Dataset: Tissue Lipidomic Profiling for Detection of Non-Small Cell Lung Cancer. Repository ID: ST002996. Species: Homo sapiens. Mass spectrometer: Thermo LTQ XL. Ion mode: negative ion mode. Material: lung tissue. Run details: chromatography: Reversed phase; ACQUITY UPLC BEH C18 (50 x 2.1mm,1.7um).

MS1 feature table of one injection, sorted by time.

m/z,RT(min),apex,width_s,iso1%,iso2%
381.099,16.05,4.3e4,19,-,-
275.994,16.07,7.1e4,90,-,-
177.040,16.07,4.4e4,54,-,-
187.888,16.09,6.3e4,15,-,-
188.887,16.09,6.2e4,34,-,-
724.911,16.09,5.5e4,48,-,-
207.031,16.10,4.6e4,27,-,-
227.057,16.12,5.7e4,17,-,-
175.050,16.12,5.3e4,36,-,-
161.885,16.12,5.1e4,10,-,-
177.019,16.12,5.1e4,41,-,-
202.062,16.12,4.5e4,15,-,-
635.293,16.12,4.3e4,20,-,-
139.006,16.14,2.7e5,35,-,-
112.981,16.14,1.3e5,5,-,-
110.023,16.14,5.4e4,84,-,-
183.004,16.14,5.1e4,44,-,-
124.003,16.14,4.9e4,10,-,-
736.138,16.14,4.5e4,16,-,-
100.932,16.16,1.4e5,91,-,-
166.040,16.16,5.0e4,38,-,-
177.859,16.16,5.0e4,14,-,-
127.037,16.16,4.9e4,15,-,-
229.081,16.16,4.8e4,8,-,-
303.233,16.16,4.5e4,10,-,-
240.928,16.16,4.3e4,9,-,-
197.851,16.18,5.2e4,28,-,-
307.934,16.18,4.8e4,8,-,-
117.019,16.18,4.4e4,17,-,-
255.072,16.20,6.7e4,12,-,-
157.086,16.20,5.2e4,40,-,-
548.150,16.20,5.2e4,42,-,-
212.046,16.20,5.0e4,38,-,-
248.849,16.22,5.2e4,57,-,-
233.930,16.22,4.8e4,24,-,-
150.019,16.24,5.0e4,19,-,-
221.154,16.24,4.5e4,24,-,-
164.034,16.26,5.4e4,71,-,-
208.062,16.26,4.7e4,56,-,-
361.057,16.26,4.7e4,12,-,-
